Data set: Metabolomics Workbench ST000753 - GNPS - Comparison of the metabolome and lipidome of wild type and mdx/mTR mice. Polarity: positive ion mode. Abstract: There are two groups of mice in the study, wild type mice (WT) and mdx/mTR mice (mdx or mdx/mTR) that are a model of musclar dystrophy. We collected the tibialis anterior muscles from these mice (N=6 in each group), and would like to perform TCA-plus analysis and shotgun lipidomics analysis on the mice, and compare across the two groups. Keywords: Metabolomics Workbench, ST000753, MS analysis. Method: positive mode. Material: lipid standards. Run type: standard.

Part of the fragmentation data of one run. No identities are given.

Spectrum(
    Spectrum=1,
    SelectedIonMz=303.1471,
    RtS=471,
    ms2=[
    (88.107, 0.031),
    (128.948, 0.009),
    (155.033, 0.041),
    (173.045, 0.011),
    (285.167, 0.215),
    (303.147, 1.000)
]
)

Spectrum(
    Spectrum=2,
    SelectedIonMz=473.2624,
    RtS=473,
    ms2=[
    (59.062, 0.136),
    (88.115, 0.020),
    (195.094, 0.027),
    (301.135, 0.058),
    (301.152, 0.025),
    (413.268, 0.301),
    (413.332, 0.021),
    (414.274, 0.041),
    (415.270, 0.043),
    (473.265, 1.000)
]
)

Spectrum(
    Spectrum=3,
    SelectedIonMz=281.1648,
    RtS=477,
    ms2=[
    (121.028, 0.035),
    (149.022, 0.525),
    (150.026, 0.888),
    (151.028, 1.000),
    (205.085, 0.056),
    (206.089, 0.086),
    (207.091, 0.208),
    (281.164, 0.268)
]
)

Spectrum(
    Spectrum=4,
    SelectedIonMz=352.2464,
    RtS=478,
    ms2=[
    (74.098, 1.000),
    (352.248, 0.744)
]
)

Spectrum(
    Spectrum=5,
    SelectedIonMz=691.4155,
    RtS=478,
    ms2=[
    (301.141, 0.304),
    (413.266, 1.000),
    (691.419, 0.321)
]
)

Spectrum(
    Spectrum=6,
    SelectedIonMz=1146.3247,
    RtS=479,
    ms2=[
    (281.050, 0.036),
    (341.017, 0.034),
    (355.069, 0.124),
    (371.100, 0.132),
    (429.088, 0.109),
    (445.119, 0.101),
    (503.106, 0.043),
    (519.139, 0.021),
    (1111.291, 0.145),
    (1146.326, 1.000)
]
)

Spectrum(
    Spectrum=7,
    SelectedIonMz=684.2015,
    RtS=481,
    ms2=[
    (207.032, 0.020),
    (221.084, 0.044),
    (266.998, 0.017),
    (281.051, 0.028),
    (295.102, 0.014),
    (341.019, 0.148),
    (355.070, 0.108),
    (400.985, 0.015),
    (429.090, 0.253),
    (684.203, 1.000)
]
)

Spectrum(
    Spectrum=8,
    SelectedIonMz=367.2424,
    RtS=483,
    ms2=[
    (88.113, 1.000),
    (89.117, 0.342),
    (322.311, 0.040)
]
)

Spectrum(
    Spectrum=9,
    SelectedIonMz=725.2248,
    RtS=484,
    ms2=[
    (59.064, 0.448),
    (59.070, 0.083),
    (311.185, 0.044),
    (335.128, 1.000),
    (413.264, 0.320),
    (413.272, 0.101),
    (664.438, 0.192),
    (664.485, 0.064),
    (665.426, 0.128),
    (665.474, 0.961)
]
)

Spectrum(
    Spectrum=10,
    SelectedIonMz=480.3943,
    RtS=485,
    ms2=[
    (88.113, 0.677),
    (89.117, 0.244),
    (90.121, 0.025),
    (167.992, 0.117),
    (372.963, 0.024),
    (462.253, 0.071),
    (463.379, 0.053),
    (463.403, 0.039),
    (480.393, 1.000)
]
)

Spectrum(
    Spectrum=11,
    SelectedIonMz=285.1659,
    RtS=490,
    ms2=[
    (142.088, 0.074),
    (150.025, 0.026),
    (155.033, 0.205),
    (173.047, 0.035),
    (181.012, 0.022),
    (183.963, 0.029),
    (226.993, 0.089),
    (229.098, 0.057),
    (267.121, 0.026),
    (285.167, 1.000)
]
)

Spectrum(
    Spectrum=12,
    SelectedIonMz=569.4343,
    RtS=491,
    ms2=[
    (291.188, 0.022),
    (551.306, 0.024),
    (567.644, 0.012),
    (569.440, 1.000)
]
)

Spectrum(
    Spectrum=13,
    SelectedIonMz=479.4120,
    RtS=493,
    ms2=[
    (88.113, 1.000),
    (89.116, 0.215)
]
)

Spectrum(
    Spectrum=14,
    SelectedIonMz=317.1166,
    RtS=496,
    ms2=[
    (88.112, 0.035),
    (128.953, 0.012),
    (256.967, 0.105),
    (257.966, 0.029),
    (282.211, 0.006),
    (299.221, 0.006),
    (300.254, 0.013),
    (300.266, 0.021),
    (317.115, 1.000)
]
)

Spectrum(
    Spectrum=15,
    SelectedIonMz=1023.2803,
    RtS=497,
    ms2=[
    (59.063, 0.049),
    (633.513, 0.061),
    (931.065, 0.060),
    (961.186, 0.045),
    (963.198, 0.061),
    (963.297, 0.015),
    (963.470, 0.061),
    (1023.283, 1.000)
]
)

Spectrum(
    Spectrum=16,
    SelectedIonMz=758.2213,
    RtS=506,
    ms2=[
    (147.064, 0.012),
    (207.031, 0.009),
    (221.084, 0.025),
    (281.050, 0.115),
    (341.019, 0.050),
    (355.071, 0.038),
    (415.037, 0.034),
    (429.090, 0.068),
    (503.107, 0.101),
    (758.221, 1.000)
]
)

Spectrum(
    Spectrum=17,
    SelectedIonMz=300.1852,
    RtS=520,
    ms2=[
    (88.112, 0.145),
    (133.086, 0.151),
    (171.026, 0.094),
    (177.107, 0.102),
    (239.997, 0.266),
    (247.170, 0.101),
    (265.215, 0.128),
    (265.253, 0.152),
    (283.177, 1.000),
    (283.264, 0.289)
]
)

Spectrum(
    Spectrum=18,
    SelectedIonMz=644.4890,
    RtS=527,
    ms2=[
    (133.085, 0.031),
    (177.113, 0.019),
    (341.301, 0.039),
    (342.308, 0.090),
    (343.311, 0.052),
    (459.280, 0.099),
    (608.565, 0.012),
    (609.570, 0.253),
    (627.468, 0.061),
    (644.491, 1.000)
]
)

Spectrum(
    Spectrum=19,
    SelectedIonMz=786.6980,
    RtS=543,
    ms2=[
    (88.113, 0.080),
    (207.997, 0.093),
    (579.512, 0.016),
    (579.534, 0.076),
    (685.453, 0.030),
    (699.498, 0.036),
    (699.590, 0.055),
    (726.773, 0.017),
    (784.125, 0.020),
    (786.699, 1.000)
]
)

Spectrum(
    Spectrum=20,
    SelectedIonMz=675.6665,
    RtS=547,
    ms2=[
    (360.351, 0.169),
    (640.627, 1.000),
    (675.663, 0.130)
]
)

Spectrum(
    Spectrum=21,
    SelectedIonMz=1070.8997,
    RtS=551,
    ms2=[
    (413.266, 0.836),
    (663.451, 0.046),
    (680.620, 0.941),
    (1070.899, 1.000)
]
)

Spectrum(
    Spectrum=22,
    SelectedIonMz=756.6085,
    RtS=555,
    ms2=[
    (337.240, 0.155),
    (397.289, 0.021),
    (696.583, 0.321),
    (756.606, 1.000)
]
)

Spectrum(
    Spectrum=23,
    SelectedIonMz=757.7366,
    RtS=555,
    ms2=[
    (100.113, 0.098),
    (337.240, 0.297),
    (338.241, 0.223),
    (398.284, 0.032),
    (696.579, 0.044),
    (696.598, 0.038),
    (697.589, 1.000),
    (757.746, 0.478)
]
)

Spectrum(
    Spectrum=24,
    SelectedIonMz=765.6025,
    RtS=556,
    ms2=[
    (102.128, 0.073),
    (579.539, 0.037),
    (580.536, 0.311),
    (680.620, 1.000),
    (683.628, 0.040),
    (703.608, 0.103)
]
)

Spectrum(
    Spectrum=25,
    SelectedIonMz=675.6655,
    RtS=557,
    ms2=[
    (360.352, 0.164),
    (640.628, 1.000),
    (658.637, 0.030),
    (675.666, 0.119)
]
)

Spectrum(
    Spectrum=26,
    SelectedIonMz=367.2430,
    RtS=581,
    ms2=[
    (88.113, 1.000),
    (89.116, 0.360)
]
)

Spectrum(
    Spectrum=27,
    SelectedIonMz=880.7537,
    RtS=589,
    ms2=[
    (341.020, 0.081),
    (355.067, 0.181),
    (356.071, 0.118),
    (357.066, 0.100),
    (371.100, 0.184),
    (372.099, 0.115),
    (373.098, 0.118),
    (429.087, 0.094),
    (445.117, 0.070),
    (880.748, 1.000)
]
)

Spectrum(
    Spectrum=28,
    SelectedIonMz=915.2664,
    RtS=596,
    ms2=[
    (223.063, 0.046),
    (281.050, 0.139),
    (297.082, 0.067),
    (341.017, 0.107),
    (355.069, 0.431),
    (371.100, 0.429),
    (429.087, 0.211),
    (445.117, 0.213),
    (503.106, 0.054),
    (915.262, 1.000)
]
)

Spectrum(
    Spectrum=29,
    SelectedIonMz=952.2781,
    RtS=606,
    ms2=[
    (266.997, 0.032),
    (281.052, 0.107),
    (297.082, 0.040),
    (341.018, 0.070),
    (355.071, 0.267),
    (371.101, 0.299),
    (429.090, 0.148),
    (445.119, 0.163),
    (845.534, 0.079),
    (952.273, 1.000)
]
)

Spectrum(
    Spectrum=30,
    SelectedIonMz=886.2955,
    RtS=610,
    ms2=[
    (580.829, 0.041),
    (581.835, 0.448),
    (582.838, 0.044),
    (612.884, 0.020),
    (613.892, 0.253),
    (614.896, 0.021),
    (886.295, 1.000)
]
)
